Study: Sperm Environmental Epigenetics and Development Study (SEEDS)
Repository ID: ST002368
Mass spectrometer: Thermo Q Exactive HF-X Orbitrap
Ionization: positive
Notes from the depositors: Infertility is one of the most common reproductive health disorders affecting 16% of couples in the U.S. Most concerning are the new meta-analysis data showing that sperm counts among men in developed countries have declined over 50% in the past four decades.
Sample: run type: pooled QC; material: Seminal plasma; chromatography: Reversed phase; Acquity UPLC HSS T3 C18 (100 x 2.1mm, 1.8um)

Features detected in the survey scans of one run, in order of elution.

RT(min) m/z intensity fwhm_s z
11.27 165.0911 1.2e6 7 -
11.27 147.1170 1.1e6 9 -
11.27 163.0754 1.1e6 23 -
11.29 275.2005 2.8e7 4 -
11.29 118.9791 1.8e7 12 -
11.29 249.1848 1.1e7 6 -
11.29 213.1461 7.1e6 6 -
11.29 159.1169 3.6e6 4 -
11.29 177.1275 3.2e6 4 -
11.29 203.1795 1.6e6 9 -
11.29 417.2248 1.2e6 7 -
11.32 196.0030 2.4e7 12 -
11.32 293.2110 2.2e7 4 -
11.32 311.2215 2.1e7 4 -
11.32 231.1743 8.1e6 4 -
11.32 221.1514 9.5e5 10 -
11.34 163.9767 2.4e7 12 -
11.34 134.1176 1.6e7 29 -
11.34 120.9794 1.5e7 62 -
11.34 134.9965 7.2e6 12 -
11.34 359.2215 4.9e6 10 1
11.34 341.2109 2.8e6 10 -
11.34 323.2004 1.3e6 6 -
11.37 118.1227 2.8e7 6 -
11.37 245.0784 1.8e7 6 -
11.37 239.1617 1.2e7 7 -
11.37 373.1984 9.1e6 7 1
11.37 149.0233 4.3e6 6 -
11.37 117.0699 2.4e6 10 -
11.37 163.0390 2.2e6 6 -
11.37 223.0962 1.9e6 6 -
11.37 128.0622 1.8e6 9 1
11.37 181.0495 1.7e6 6 -
11.37 217.1799 1.6e6 6 -
11.37 187.1482 1.4e6 7 -
11.37 191.1067 1.2e6 7 -
11.39 421.2561 1.7e7 9 -
11.39 397.1897 1.1e7 4 1
11.39 247.1692 8.9e6 4 -
11.39 213.1638 6.6e6 6 -
11.39 129.0700 6.0e6 4 -
11.39 131.0857 5.7e6 4 -
11.39 371.1822 4.6e6 13 1
11.39 255.1742 4.4e6 10 -
11.39 227.1794 4.2e6 15 -
11.39 143.0857 2.7e6 6 -
11.39 105.0700 2.2e6 12 -
11.39 175.1118 2.1e6 7 -
11.39 145.1013 2.0e6 4 -
11.39 133.1013 2.0e6 12 -
11.39 201.1638 1.9e6 9 -
11.39 157.1013 1.8e6 9 -
11.39 161.0962 1.4e6 15 -
11.39 171.1169 1.3e6 13 -
11.44 84.9597 9.2e6 133 -
11.44 161.0122 2.9e6 108 -
11.44 317.2110 2.4e6 6 -
11.44 436.3059 2.3e6 6 1
11.44 299.2005 1.7e6 6 -
11.44 227.9747 1.0e6 130 -
11.47 403.2115 1.4e7 6 -
11.47 443.2041 6.8e6 5 1
11.47 385.2007 2.6e6 9 -
11.49 151.0053 2.0e7 37 -
11.49 255.1566 8.2e6 6 1
11.49 434.2902 5.3e6 9 1
11.49 223.1305 4.3e6 6 -
11.49 215.1643 3.1e6 6 -
11.49 183.1381 9.5e5 9 -
11.52 118.1227 2.9e7 11 -
11.52 163.9767 2.6e7 9 -
11.52 196.0030 2.5e7 9 -
11.52 118.9791 1.9e7 19 -
11.52 173.0289 1.6e7 9 -
11.52 134.9965 7.9e6 37 -
11.52 144.9809 2.4e6 108 -
11.52 158.9642 1.1e6 108 -
11.57 373.1985 2.7e7 11 1
11.57 333.2059 1.1e7 11 1
11.57 315.1954 1.1e7 11 1
11.57 297.1848 7.8e6 5 1
11.57 158.1538 5.5e6 6 -
11.57 389.1635 2.9e6 11 -
11.60 180.1359 2.2e7 5 1
11.60 159.1574 5.9e6 5 -
11.60 401.2299 3.0e6 5 -
11.62 257.1532 1.4e7 4 -
11.62 349.1984 1.6e6 8 -
11.62 193.1200 9.2e5 11 -
11.67 163.9767 2.5e7 34 -
11.67 196.0029 2.4e7 15 -
11.67 134.1176 1.6e7 11 -
11.67 173.0288 1.5e7 15 -
11.67 168.9804 1.5e7 83 -
11.67 263.1641 5.2e6 6 -
11.67 281.1747 4.7e6 4 -
11.67 245.1536 2.8e6 4 -
11.70 401.2298 5.9e6 6 1
11.70 361.2372 3.4e6 6 1
11.70 343.2267 2.7e6 6 -
11.70 325.2162 1.3e6 9 -
11.72 88.9910 9.9e5 292 -
11.75 241.1409 1.4e6 6 -
11.75 395.2404 1.1e6 6 -
11.78 179.1067 4.4e6 6 -
11.80 267.1565 2.9e6 8 -
11.80 235.1303 2.7e6 6 -
11.80 227.1641 1.4e6 9 -
11.83 134.1176 1.6e7 6 -
11.83 299.2004 1.4e7 6 1
11.83 168.9803 1.4e7 6 -
11.83 377.2296 1.1e7 5 -
11.83 301.2160 1.0e7 5 -
11.83 319.2265 5.1e6 5 -
11.83 275.2004 3.6e6 5 -
11.83 391.1790 3.5e6 5 -
11.83 337.2370 2.3e6 6 -
11.83 351.2140 1.9e6 8 -
11.83 331.2265 1.8e6 8 -
11.85 172.1696 2.0e6 4 -
11.85 194.0076 1.6e6 158 -
11.85 223.1667 1.0e6 9 -
11.88 118.9793 1.8e7 6 -
11.88 379.2453 1.4e7 8 -
11.88 303.2317 1.0e7 9 -
11.88 243.1954 7.6e6 6 -
11.88 95.0856 6.1e6 6 -
11.88 175.1482 4.9e6 6 -
11.88 193.1588 4.7e6 6 -
11.88 109.1013 4.7e6 8 -
11.88 312.1480 4.0e6 6 -
11.88 211.1692 4.0e6 6 -
11.88 268.1881 3.5e6 6 -
11.88 211.1304 1.6e6 6 -
11.88 123.1169 1.4e6 11 -
11.88 393.2246 9.8e5 12 -
11.90 173.0288 1.5e7 18 -
11.90 129.0303 6.8e6 107 -
11.90 154.9558 3.3e6 107 -
11.90 161.9814 1.7e6 388 -
11.90 245.9852 1.6e6 130 -
11.90 260.0008 1.1e6 81 -
11.93 196.0029 2.4e7 18 -
11.93 237.1460 1.9e6 17 -
11.93 255.1564 9.3e5 12 -
11.96 279.0932 3.7e6 4 -
11.98 329.1721 1.9e7 6 -
11.98 333.2058 1.4e7 6 1
11.98 315.1953 1.1e7 6 -
11.98 289.1796 9.5e6 6 -
11.98 450.3213 6.9e6 9 1
11.98 271.1691 5.2e6 6 -
11.98 297.1848 3.9e6 6 -
11.98 255.1741 1.9e6 6 -
11.98 243.1743 1.5e6 4 -
11.98 269.1898 1.2e6 4 -
11.98 117.0700 1.1e6 6 -
11.98 261.1848 9.8e5 4 -
12.01 299.2004 2.5e7 6 1
12.01 355.1877 8.8e6 6 -
12.01 391.1790 6.3e6 6 1
12.01 281.1899 4.0e6 6 -
12.01 245.1899 3.4e6 8 -
12.01 289.2160 3.2e6 6 -
12.01 257.1898 3.1e6 4 -
12.01 271.2054 2.8e6 6 -
12.01 397.1960 2.7e6 6 -
12.01 291.1953 2.0e6 6 -
12.01 388.1331 1.9e6 6 -
12.01 409.1520 1.9e6 4 -
12.01 407.1514 1.9e6 4 -
12.01 263.2004 1.4e6 12 -
12.01 145.1013 1.3e6 6 -
12.01 437.1847 1.2e6 9 -
12.01 131.0856 1.2e6 8 -
12.06 141.0503 3.9e6 107 -
12.06 136.0044 3.0e6 107 -
12.08 151.0053 2.1e7 18 -
12.08 118.9791 2.0e7 24 -
12.08 120.9794 1.9e7 45 1
12.08 182.0236 1.4e7 107 1
12.08 163.9876 1.1e7 107 1
12.08 181.0384 9.9e6 107 -
12.08 448.3057 9.3e6 12 1
12.08 183.0805 8.6e6 5 -
12.08 134.9965 7.2e6 9 -
12.08 199.0111 7.0e6 93 1
12.08 133.0347 6.1e6 107 1
12.08 177.0071 5.6e6 107 -
12.08 140.0764 4.9e6 107 -
12.08 192.0085 4.9e6 107 -
12.08 155.0296 4.8e6 108 -
12.08 153.0054 4.5e6 92 -
12.08 170.9779 2.2e6 107 1
12.08 156.9562 1.4e6 54 -
12.08 80.9479 1.3e6 54 -
12.08 153.9589 9.7e5 54 -
12.11 331.1877 7.1e6 5 -
12.13 273.2211 3.0e6 5 -
12.13 411.1659 1.9e6 8 -
12.18 231.1378 1.2e6 6 -
12.18 239.1252 9.2e5 15 -
12.20 189.0910 2.9e7 5 -
12.20 329.1721 2.6e7 5 -
12.20 245.1899 2.5e7 5 -
12.20 331.2266 2.4e7 5 -
12.20 215.1431 2.3e7 5 -
12.20 257.1898 2.1e7 5 -
12.20 423.2053 1.7e7 6 1
12.20 291.1953 1.7e7 5 1
12.20 273.1847 1.7e7 5 1
12.20 263.2004 1.7e7 5 -
12.20 391.1790 1.6e7 6 1
12.20 201.1274 1.6e7 5 -
12.20 370.2587 1.3e7 5 -
12.20 247.2056 1.2e7 6 -
12.20 207.1016 1.2e7 5 -
12.20 91.0543 1.2e7 5 -
12.20 131.0856 1.1e7 5 -
12.20 397.1960 1.1e7 5 -
12.20 145.1013 1.0e7 5 -
12.20 227.1794 1.0e7 8 -
12.20 105.0700 9.4e6 5 -
12.20 275.2005 8.3e6 5 -
12.20 161.0961 8.0e6 5 -
12.20 117.0699 8.0e6 5 -
12.20 129.0700 7.6e6 5 -
12.20 173.0962 6.9e6 6 -
12.20 388.1330 6.7e6 5 -
12.20 420.1593 6.6e6 6 -
12.20 187.1482 5.9e6 6 -
12.20 119.0856 5.6e6 6 -
12.20 151.1119 5.3e6 5 -
12.20 143.0856 5.2e6 6 -
12.20 147.0805 5.0e6 6 -
12.20 171.1168 4.8e6 8 -
12.20 157.1013 4.7e6 6 -
12.20 173.1326 4.6e6 6 -
12.20 203.1431 4.6e6 5 -
12.20 133.0649 4.5e6 5 -
12.20 149.0962 4.4e6 5 -
12.20 409.1518 4.3e6 6 -
12.20 128.0622 4.2e6 6 -
12.20 161.1325 4.2e6 6 -
12.20 133.1013 4.0e6 5 -
12.20 159.1169 3.7e6 5 -
12.20 115.0543 3.7e6 6 -
12.20 225.1121 3.7e6 6 -
12.20 407.1514 3.6e6 5 -
12.20 94.0414 3.5e6 5 -
12.20 167.1067 3.3e6 5 -
12.20 107.0492 3.3e6 5 -
12.20 421.1680 3.2e6 5 -
12.20 135.0805 3.1e6 3 -
12.20 121.1013 3.1e6 5 -
12.20 437.1847 3.1e6 6 -
12.20 205.1223 2.9e6 6 -
12.20 219.1380 2.8e6 5 -
12.20 391.1412 2.8e6 5 -
12.20 140.0683 2.7e6 5 -
12.20 147.1169 2.7e6 5 -
12.20 217.1224 2.6e6 6 -
12.20 175.1118 2.6e6 6 -
12.20 191.1067 2.6e6 5 -
12.20 109.0649 2.5e6 5 -
12.20 223.1680 2.5e6 8 -
12.20 95.0856 2.4e6 6 -
12.20 185.1325 2.4e6 6 -
12.20 93.0700 2.4e6 5 -
12.20 107.0856 2.3e6 5 -
12.20 121.0649 2.3e6 5 -
12.20 235.1691 2.1e6 6 -
12.20 315.1953 2.1e6 5 -
12.20 357.2034 2.0e6 5 -
12.20 135.1169 1.7e6 5 -
12.20 95.0492 1.6e6 3 -
12.20 123.0805 1.6e6 6 -
12.20 163.1118 1.5e6 5 -
12.20 287.2005 1.4e6 9 -
12.20 149.1326 1.2e6 5 -
12.20 175.1482 1.2e6 3 -
12.20 177.1275 1.1e6 5 -
12.20 163.0754 1.1e6 6 -
12.20 179.1067 9.4e5 8 -
12.22 193.1200 1.1e6 8 -
12.24 427.2667 4.3e6 6 -
12.24 209.1537 3.1e6 5 -
12.26 482.2903 4.7e6 8 1
12.26 235.1307 1.8e6 6 -
12.26 291.1566 1.3e6 5 -
12.26 100.0838 1.0e6 433 -
12.29 196.0030 2.3e7 12 1
12.29 134.1176 1.7e7 34 -
12.29 168.9804 1.6e7 11 -
12.29 255.1566 1.2e7 6 -
12.29 155.0296 4.9e6 11 -
12.29 153.0055 4.4e6 10 -
12.29 154.9558 3.4e6 10 -
12.29 263.0561 2.8e6 28 -
12.29 121.0173 1.8e6 11 -
12.29 168.0080 1.4e6 143 -
12.29 245.9853 1.2e6 91 -
12.29 171.1380 1.2e6 11 -
12.29 80.9479 1.2e6 7 -
12.29 83.0216 1.2e6 7 -
12.29 164.9804 1.0e6 137 -
12.31 391.2090 2.1e7 7 -
12.31 333.2059 1.4e7 6 1
12.31 351.2161 4.7e6 7 -
12.31 315.1954 4.6e6 6 1
12.31 273.1848 3.4e6 6 -
12.31 365.2323 2.9e6 7 -
12.31 297.1847 1.9e6 9 -
12.31 194.1177 1.3e6 6 -
12.34 290.2688 1.4e7 6 -
12.36 393.2246 2.6e7 5 -
12.36 98.9842 1.9e7 7 -
12.36 335.2215 1.9e7 5 1
12.36 118.9791 1.8e7 8 -
12.36 352.9839 1.1e7 5 -
12.36 353.2321 9.4e6 7 -
12.36 131.0105 3.0e6 6 -
12.36 174.9922 1.1e6 5 -
12.39 327.0079 1.5e7 5 1
12.39 331.0020 4.5e6 6 -
12.39 251.0001 2.6e6 5 -
12.39 252.9970 1.7e6 6 -
12.39 235.1689 1.3e6 8 -
12.40 277.2161 2.8e7 5 -
12.40 273.2211 2.8e7 5 -
12.40 265.2161 2.5e7 5 -
12.40 283.2055 2.3e7 5 -
12.40 275.2004 2.2e7 5 1
12.40 393.1947 2.0e7 5 1
12.40 425.2209 1.6e7 5 1
12.40 372.2744 1.6e7 5 -
12.40 289.2160 1.4e7 5 -
12.40 203.1431 1.3e7 5 -
12.40 399.2117 1.0e7 5 -
12.40 163.1118 9.9e6 5 -
12.40 422.1749 9.3e6 5 -
12.40 91.0543 9.2e6 5 -
12.40 191.1067 8.9e6 5 -
12.40 355.1877 7.5e6 5 1
12.40 131.0857 7.4e6 5 -
12.40 105.0699 6.3e6 5 -
12.40 177.1274 4.8e6 6 -
12.40 247.2056 4.7e6 4 -
12.40 145.1013 4.5e6 5 -
12.40 409.1671 4.1e6 5 -
12.40 193.1224 3.9e6 6 -
12.40 147.1169 3.8e6 5 -
12.40 443.1936 3.7e6 5 -
12.40 119.0856 3.5e6 5 -
12.40 94.0414 3.5e6 5 -
12.40 439.2002 3.4e6 5 -
12.40 159.1169 3.3e6 6 -
12.40 381.2015 3.2e6 5 -
12.40 411.1675 3.0e6 5 -
12.40 121.0649 2.8e6 5 -
12.40 109.1013 2.8e6 5 -
12.40 209.1170 2.7e6 5 -
12.40 107.0492 2.7e6 5 -
12.40 93.0700 2.7e6 5 -
12.40 95.0856 2.6e6 6 -
12.40 219.1380 2.5e6 6 -
12.40 109.0649 2.5e6 5 -
12.40 221.1534 2.5e6 5 -
12.40 149.1326 2.5e6 5 -
12.40 107.0856 2.4e6 5 -
12.40 135.1169 2.1e6 5 -
12.40 133.1012 2.1e6 5 -
12.40 207.1378 2.1e6 6 -
12.40 235.1325 2.1e6 8 -
12.40 140.0683 2.0e6 5 -
12.40 121.1013 1.9e6 5 -
12.40 165.1274 1.8e6 8 -
12.40 223.1317 1.6e6 9 -
12.40 195.1380 1.4e6 9 -
12.40 161.0961 1.1e6 5 -
12.40 111.0805 9.5e5 5 -
12.40 213.1273 9.2e5 5 -
12.42 335.1827 9.2e5 9 -
12.45 376.2594 2.5e7 5 1
12.47 249.1097 8.7e6 4 -
12.47 230.2479 4.6e6 4 -
12.47 181.1224 3.3e6 6 -
12.49 321.2423 2.0e7 4 1
12.49 205.1587 2.2e6 8 -
12.52 196.0030 2.2e7 7 1
12.52 134.1176 1.8e7 7 -
12.52 168.9803 1.7e7 7 -
12.52 182.0236 1.3e7 10 -
12.52 181.0384 1.1e7 10 -
12.52 136.9897 4.1e6 156 -
12.52 416.2794 9.7e5 12 -
12.54 271.1878 1.3e6 8 -
12.57 353.2297 1.3e7 6 -
12.57 295.2267 6.7e6 6 1
12.57 333.1671 3.1e6 5 -
